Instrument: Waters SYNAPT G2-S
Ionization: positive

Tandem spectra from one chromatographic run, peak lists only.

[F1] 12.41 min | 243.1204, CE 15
mass/charge	194.197	175.096	175.100	136.090	187.102	171.084	178.075	141.072	162.103	123.053	124.090	209.104	107.966	160.112	183.103
rel_int	10000	9204	9165	9067	6743	6045	5347	5117	5117	4883	4604	4180	3721	3489	3257

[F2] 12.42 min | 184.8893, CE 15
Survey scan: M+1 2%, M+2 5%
mass/charge	156.081	154.066	109.091	138.132	107.084	166.062
rel_int	10000	6831	6099	5366	5122	4634

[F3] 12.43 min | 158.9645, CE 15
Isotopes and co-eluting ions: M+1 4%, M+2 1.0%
mass/charge	157.090	146.071	147.080	146.061	123.083
rel_int	10000	4255	4043	3618	3191

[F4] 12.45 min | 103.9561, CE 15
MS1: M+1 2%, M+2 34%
mass/charge	101.910
rel_int	10000

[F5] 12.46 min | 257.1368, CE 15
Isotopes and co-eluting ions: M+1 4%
mass/charge	174.141	171.147	228.792	210.170	172.087	220.156	188.087	112.077	204.127	214.099
rel_int	10000	9644	9644	9287	7856	7500	7090	5356	5356	5356

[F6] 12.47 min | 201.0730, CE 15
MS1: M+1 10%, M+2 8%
mass/charge	158.085	160.095	169.076	135.166	115.055	169.933	146.100	177.113	184.116
rel_int	10000	7817	6182	4910	2727	2727	2546	2546	2546

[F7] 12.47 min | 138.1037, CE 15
mass/charge	138.101	138.054
rel_int	10000	6001

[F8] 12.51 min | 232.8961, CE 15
mass/charge	195.006	132.080	185.096	214.124	174.128	188.139	109.004	106.064	190.078	216.141	119.074
rel_int	10000	8501	7832	5835	4500	4167	3833	3333	3333	3333	3167

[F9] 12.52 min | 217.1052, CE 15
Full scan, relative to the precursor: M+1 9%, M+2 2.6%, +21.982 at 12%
mass/charge	174.102	117.003	119.955	134.009	185.135	217.108	217.103	197.801	191.808	144.079	151.897	184.043	146.091	161.850	106.988	150.984	176.118	154.993
rel_int	10000	9482	7412	5688	5518	5469	5396	5337	5171	4636	4482	4482	4138	4138	3965	3965	3965	3794

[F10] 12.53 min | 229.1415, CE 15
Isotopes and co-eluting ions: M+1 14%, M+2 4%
mass/charge	229.141	200.095	187.189	131.062	104.049	193.864	161.108	109.077	185.123	151.045	213.119	213.198	104.053	112.975	162.099	172.092	216.841
rel_int	10000	8374	7905	6514	5967	5581	5347	4883	4883	4651	4419	4419	3804	3489	3489	3489	3489

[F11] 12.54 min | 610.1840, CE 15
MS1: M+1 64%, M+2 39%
mass/charge	355.070	266.999	281.051	356.070	147.066	221.087	221.082	400.984	402.980	415.037	149.046	357.067	265.019	326.964	268.000	223.080	610.193	282.048
rel_int	10000	4980	3538	2522	1837	1526	1395	1359	1289	999	861	828	792	792	790	538	482	450

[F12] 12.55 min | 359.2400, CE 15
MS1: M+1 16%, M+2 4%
mass/charge	359.241	254.003	270.022	328.964	299.155	265.894	104.063	176.112	341.015	262.176	267.057	157.081	176.106	254.244
rel_int	10000	1365	1116	894	745	645	620	595	496	471	447	372	372	347

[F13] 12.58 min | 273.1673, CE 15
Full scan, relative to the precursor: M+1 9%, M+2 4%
mass/charge	273.169	185.106	263.198	247.847	198.164	263.065	255.176	261.810	194.907	209.157	231.178	242.835	172.106	246.020	256.100	249.787	109.994	116.145
rel_int	10000	3252	2832	2710	2590	2229	2169	2108	2048	2048	2048	2048	1989	1927	1747	1626	1566	1566

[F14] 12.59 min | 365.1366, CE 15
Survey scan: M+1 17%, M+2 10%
mass/charge	356.154	243.099	347.673	365.138	193.082	237.843	183.988	326.971	291.207	255.318	245.949	232.821	303.743	351.207	352.958	184.889	221.898	360.150
rel_int	10000	7344	7344	7344	5781	5469	5312	5000	4688	4531	4375	3750	3594	3438	3438	3125	3125	3125

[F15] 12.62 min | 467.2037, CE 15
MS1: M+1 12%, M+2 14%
mass/charge	467.207	311.088	198.963	371.163	233.970	325.255	467.198	217.108	379.755	270.321	355.087	161.017	348.818	212.802	200.861	313.084	199.005	228.041
rel_int	10000	9507	7695	6943	4678	4678	4219	3772	3623	3472	3472	3320	3320	3169	3018	3018	2866	2866

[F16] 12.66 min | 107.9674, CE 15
mass/charge	101.898
rel_int	10000

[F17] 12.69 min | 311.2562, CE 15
mass/charge	184.895	255.125	235.075	186.105	213.120
rel_int	10000	5835	5542	5278	4443

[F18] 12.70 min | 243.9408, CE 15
mass/charge	157.073	106.064	196.072	107.059	197.115	125.084	164.119	175.133	172.113	124.089	157.078
rel_int	10000	8320	8320	6885	6885	6602	6025	5693	4878	4304	2051

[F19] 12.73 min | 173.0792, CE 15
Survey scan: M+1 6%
mass/charge	161.097	133.064	106.064	132.068	159.106	143.087	159.079	116.055	149.083
rel_int	10000	9443	5928	5342	5186	5000	4814	3704	2778

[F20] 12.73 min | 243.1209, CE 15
mass/charge	162.094	124.088	186.100	183.054	149.117	161.108	143.087	172.115	217.144	104.056	189.071	182.880	185.119	204.170
rel_int	10000	8628	6860	6665	5884	5098	4683	4509	3921	3633	3333	2942	2942	2942

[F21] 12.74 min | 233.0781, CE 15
mass/charge	191.099	162.020	160.103	130.067	155.804	106.067	122.085	174.128	217.136	107.072	132.086	229.141
rel_int	10000	9688	8730	7188	6250	6172	5938	5938	5625	5000	5000	4688

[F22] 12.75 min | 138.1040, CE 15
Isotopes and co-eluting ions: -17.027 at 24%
mass/charge	121.102	127.059	121.075	138.106
rel_int	10000	8501	5498	4751

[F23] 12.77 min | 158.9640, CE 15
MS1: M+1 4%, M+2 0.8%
mass/charge	144.083	129.957	122.072	115.971	133.168	143.071	144.074	136.940	150.110	131.083	146.080	105.032	120.057	107.904	102.950	136.164	145.077	151.985
rel_int	10000	7021	6382	5957	5957	5317	5317	4468	4468	4241	4172	4043	4043	3831	3618	3618	3618	3618

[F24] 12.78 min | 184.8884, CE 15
mass/charge	148.089	171.969	148.099	145.075	122.983	144.087	145.088	131.063	147.079	173.121	144.063	146.074	103.956
rel_int	10000	9199	7998	7979	7598	7598	7598	7202	7202	7202	6001	6001	5601

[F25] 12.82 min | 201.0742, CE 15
mass/charge	128.064	199.081	185.105	171.093	173.093	184.101	145.090
rel_int	10000	6479	4084	2817	2817	2534	2113

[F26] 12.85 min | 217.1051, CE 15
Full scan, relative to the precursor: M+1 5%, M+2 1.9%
mass/charge	217.108	122.093	177.118	102.891	177.130	149.083	198.895	209.964	171.130	131.063	202.007	159.094	194.953	146.072	136.159	163.136	175.834	194.017
rel_int	10000	6089	5713	5586	3933	3679	3679	3679	3552	3425	3425	3298	3298	2903	2793	2666	2666	2666

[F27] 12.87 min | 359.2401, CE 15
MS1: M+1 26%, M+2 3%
mass/charge	359.241	313.201	271.103	173.978	176.103	235.192	240.267	271.202	342.032	111.091	317.361	343.020	293.139
rel_int	10000	1271	706	645	605	484	443	443	443	383	383	302	282

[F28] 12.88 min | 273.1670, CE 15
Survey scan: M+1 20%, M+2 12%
mass/charge	273.166	219.073	230.136	145.091	214.094	150.078	157.145	118.062	255.031	107.060	146.096	203.155	147.864	188.026	258.187	248.162
rel_int	10000	4509	3137	2842	2842	2646	2451	2058	2058	1960	1863	1841	1666	1666	1569	1471

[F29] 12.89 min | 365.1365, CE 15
mass/charge	184.887	287.177	168.988	257.185	286.832	128.954	320.178	238.046	234.089	365.138
rel_int	10000	6001	5332	4834	4834	3333	3333	3167	3000	2500

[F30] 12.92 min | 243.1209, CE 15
mass/charge	124.089	197.118	129.070	132.081	170.097	189.115	144.066	216.144	191.768	160.115	202.957
rel_int	10000	8772	5304	5304	5100	4693	4082	3672	3264	3061	2857

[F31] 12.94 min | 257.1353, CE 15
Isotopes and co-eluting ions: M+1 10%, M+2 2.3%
mass/charge	188.132	202.099	176.063	143.100	216.122	201.138	184.111
rel_int	10000	8750	6509	6250	6250	6211	5938

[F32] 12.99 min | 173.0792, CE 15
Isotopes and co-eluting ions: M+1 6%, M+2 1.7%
mass/charge	144.079	118.062	127.966	100.009	103.039	145.078	115.056	142.079	121.094	120.964	132.053	160.928	117.047	140.863	166.149	129.859
rel_int	10000	8525	3770	3606	3606	3606	3279	3279	3269	3115	3115	3115	3057	2788	2783	2622

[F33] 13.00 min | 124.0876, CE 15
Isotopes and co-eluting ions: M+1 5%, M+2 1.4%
mass/charge	124.088	109.266
rel_int	10000	3783

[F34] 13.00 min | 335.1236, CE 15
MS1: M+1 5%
mass/charge	107.063	271.026	335.127	209.063	230.071	213.114	294.125	297.971	274.128	320.312	124.095	204.135	107.967
rel_int	10000	9731	7837	7568	5947	5405	5405	4866	4578	4324	4055	4055	3784

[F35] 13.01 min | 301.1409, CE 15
mass/charge	217.045	232.125	219.078	137.932	168.963	245.173	255.154	188.104
rel_int	10000	9355	8389	7744	7744	7095	6450	4517

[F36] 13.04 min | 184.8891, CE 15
mass/charge	138.088	105.072	118.068	116.947	121.957	142.972	132.904	156.077	143.825	159.093	171.104	133.047	132.081	172.095	110.010
rel_int	10000	9985	9185	6528	6528	5889	5869	5688	5103	4897	4897	4490	4285	4070	3877

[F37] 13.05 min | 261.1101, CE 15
mass/charge	196.798	195.100	209.075	191.042	136.138	165.077	258.143	246.131	111.021	144.091	221.981	255.285
rel_int	10000	8984	7944	7603	7256	7256	7256	6221	5181	4836	4836	4836

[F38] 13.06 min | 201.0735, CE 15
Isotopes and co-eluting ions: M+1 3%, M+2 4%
mass/charge	174.105	130.064	129.070	144.082	151.882	174.093	188.106	194.862	160.003	172.079	186.102
rel_int	10000	3457	3210	2346	2346	2346	2346	2095	1975	1852	1852

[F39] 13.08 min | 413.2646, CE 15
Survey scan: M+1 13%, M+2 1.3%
mass/charge	236.872	294.895	306.939	398.212	148.084	413.263	319.057	384.783
rel_int	10000	3953	3257	2673	2209	1976	1744	1744

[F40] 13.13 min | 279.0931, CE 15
mass/charge	201.047	150.078	152.073	104.063	173.050	279.090	106.067	134.098	129.069	262.176	194.096	117.070	208.097
rel_int	10000	8545	7998	7637	6729	6001	5820	4910	4182	3455	3091	2727	2727

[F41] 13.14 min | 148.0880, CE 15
mass/charge	109.078	146.093	148.089	115.907	135.093
rel_int	10000	6562	6240	4375	4375

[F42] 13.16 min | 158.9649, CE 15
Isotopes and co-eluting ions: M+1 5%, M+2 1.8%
mass/charge	115.056	146.073	144.067	143.073
rel_int	10000	7003	4000	3752

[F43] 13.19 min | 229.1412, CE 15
mass/charge	148.088	190.943	118.057	153.148	133.062	109.079	199.125	129.074	229.144	168.076	213.099	145.075	172.085	161.965	107.062	118.065	144.082	149.082
rel_int	10000	4050	3638	3059	2642	2397	2397	2148	2148	2067	1984	1736	1488	1405	1322	1322	1240	1240

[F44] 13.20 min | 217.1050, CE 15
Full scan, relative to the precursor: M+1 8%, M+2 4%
mass/charge	150.104	159.093	164.149	130.064	176.118	135.057	144.082
rel_int	10000	7658	6596	5746	5105	4042	4042

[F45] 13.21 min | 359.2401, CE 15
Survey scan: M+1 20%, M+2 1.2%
mass/charge	359.240	151.123	243.148	184.887	316.234	273.132	313.204	346.373	158.031	175.032	227.031	183.038	226.086	264.110	174.118	229.884	304.846
rel_int	10000	552	448	391	333	264	253	253	230	218	218	217	184	172	161	161	161

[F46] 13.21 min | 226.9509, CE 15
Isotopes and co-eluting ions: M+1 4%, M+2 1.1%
mass/charge	189.115	148.088	145.075	183.044	105.057	121.076	134.096	170.096	213.102	155.060	212.188	107.063	174.103	215.137	170.102	189.099	197.109
rel_int	10000	9375	4985	4531	4375	4219	3438	3438	3125	3101	2969	2656	2656	2656	2344	2344	2188

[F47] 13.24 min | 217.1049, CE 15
mass/charge	217.106	121.948	200.050	128.060	166.126	106.987	124.073	178.948	141.024	111.912	155.807	160.186	109.901	202.216	153.966	119.156	207.127	177.960
rel_int	10000	3796	3066	2847	2847	2627	2627	2627	2482	2479	2335	2335	2263	2263	2190	2180	2117	1970

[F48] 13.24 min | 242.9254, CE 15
mass/charge	143.073	136.076	174.093	143.048	172.099	170.097	200.083	125.133	175.124	184.009	202.122	184.888	159.090	168.904	204.090	103.065	131.059	100.113
rel_int	10000	8271	7500	6504	6152	5962	5386	4807	4614	4614	4424	4038	3655	3655	3269	3076	3076	2886

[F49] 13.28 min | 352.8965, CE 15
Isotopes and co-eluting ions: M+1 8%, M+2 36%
mass/charge	230.141	148.088	231.141	230.136	124.087	156.987	272.149	125.085	324.128	237.114	336.192	295.174	308.169	182.085	186.106	296.154	335.676	341.143
rel_int	10000	9316	3760	3157	1899	1741	1583	1543	1385	1345	1108	1029	1029	989	910	910	910	910

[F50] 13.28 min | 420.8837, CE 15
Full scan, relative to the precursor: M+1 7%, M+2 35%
mass/charge	158.962	148.936	383.171	218.997	323.165	388.018	159.209	237.013	241.125	384.434	375.191	365.198	246.150	216.923	158.968	334.731	269.893	251.081
rel_int	10000	6504	6343	6016	5854	5693	5527	5527	5527	5044	4717	4392	4065	3740	3633	3252	3091	2439

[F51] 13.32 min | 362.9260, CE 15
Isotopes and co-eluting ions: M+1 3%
mass/charge	258.027	223.006	249.829	203.106	327.676	190.136	216.136	216.996	242.970	220.952	161.846	167.974	117.934	180.219	214.032	117.866	135.858	158.159
rel_int	10000	8481	8354	8228	7217	7090	6836	6836	6836	6582	6328	6074	5947	5947	5825	5698	5698	5688

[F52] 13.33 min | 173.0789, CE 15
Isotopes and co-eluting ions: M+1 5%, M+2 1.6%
mass/charge	135.067	139.820	130.066	145.079	132.081	159.093	134.067
rel_int	10000	9414	5884	5884	4993	4707	4412

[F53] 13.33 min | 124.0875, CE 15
mass/charge	124.087	100.110
rel_int	10000	1481

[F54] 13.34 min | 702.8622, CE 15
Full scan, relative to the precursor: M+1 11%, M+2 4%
mass/charge	226.952	158.964	362.924	294.940	430.917	498.903	228.956	622.123	571.257	628.163	395.378	621.964	209.892	552.394	122.925	119.091	227.954	352.142
rel_int	10000	8745	2480	867	802	504	469	410	401	401	382	364	336	336	317	298	298	280

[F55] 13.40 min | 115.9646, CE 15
mass/charge	107.017
rel_int	10000

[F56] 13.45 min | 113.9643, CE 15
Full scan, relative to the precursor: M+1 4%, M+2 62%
mass/charge	107.944	112.065	110.061	111.955	103.949	109.984	104.063	109.973	101.953	101.892	105.082	110.973
rel_int	10000	9731	7295	7295	6484	5947	4595	4595	4324	4055	4055	4055

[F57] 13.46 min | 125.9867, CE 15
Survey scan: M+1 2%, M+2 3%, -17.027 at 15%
mass/charge	113.942	106.166	113.784
rel_int	10000	4817	3889

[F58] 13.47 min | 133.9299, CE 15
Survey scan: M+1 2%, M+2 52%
mass/charge	106.055	105.043	132.057
rel_int	10000	2622	2458

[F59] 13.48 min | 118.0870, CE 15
mass/charge	118.090
rel_int	10000

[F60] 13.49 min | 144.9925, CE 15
mass/charge	101.037	109.605
rel_int	10000	9009

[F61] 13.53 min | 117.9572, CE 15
mass/charge	111.759
rel_int	10000

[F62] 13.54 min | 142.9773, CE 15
mass/charge	102.459	101.175	100.958
rel_int	10000	7837	5884

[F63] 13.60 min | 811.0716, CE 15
mass/charge	441.237	595.794	698.383	525.761	620.984	694.397	480.751	759.707	627.668	573.216	641.609	666.611	597.139	136.062	660.654	113.111	602.658	733.352
rel_int	10000	6616	6152	6001	5537	5229	4922	4768	4153	2922	2922	2922	2769	2461	2461	2307	2307	2153

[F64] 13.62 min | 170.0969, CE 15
mass/charge	130.007	170.100	151.054	103.949	131.930	106.055
rel_int	10000	7617	5439	4524	3809	3572

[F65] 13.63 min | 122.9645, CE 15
mass/charge	114.089
rel_int	10000

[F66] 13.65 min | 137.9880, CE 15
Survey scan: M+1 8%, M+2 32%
mass/charge	123.876	106.911	135.002	118.094
rel_int	10000	6196	5625	4375

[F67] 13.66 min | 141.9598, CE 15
mass/charge	104.012	101.977
rel_int	10000	8335

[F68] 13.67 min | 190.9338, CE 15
mass/charge	109.914	125.135
rel_int	10000	3999

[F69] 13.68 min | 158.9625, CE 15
mass/charge	132.971	133.076	146.094
rel_int	10000	10000	8823

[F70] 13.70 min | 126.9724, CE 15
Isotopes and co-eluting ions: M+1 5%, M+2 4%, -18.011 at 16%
mass/charge	107.877	111.869	106.142	102.916
rel_int	10000	9639	5093	2910

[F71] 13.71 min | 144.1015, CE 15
mass/charge	144.101
rel_int	10000

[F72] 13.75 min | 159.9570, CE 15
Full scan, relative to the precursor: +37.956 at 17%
mass/charge	146.099	117.071	120.105
rel_int	10000	9268	4824

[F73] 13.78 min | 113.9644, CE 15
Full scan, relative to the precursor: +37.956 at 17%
mass/charge	110.427	107.237
rel_int	10000	5771

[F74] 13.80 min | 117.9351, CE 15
mass/charge	115.718
rel_int	10000
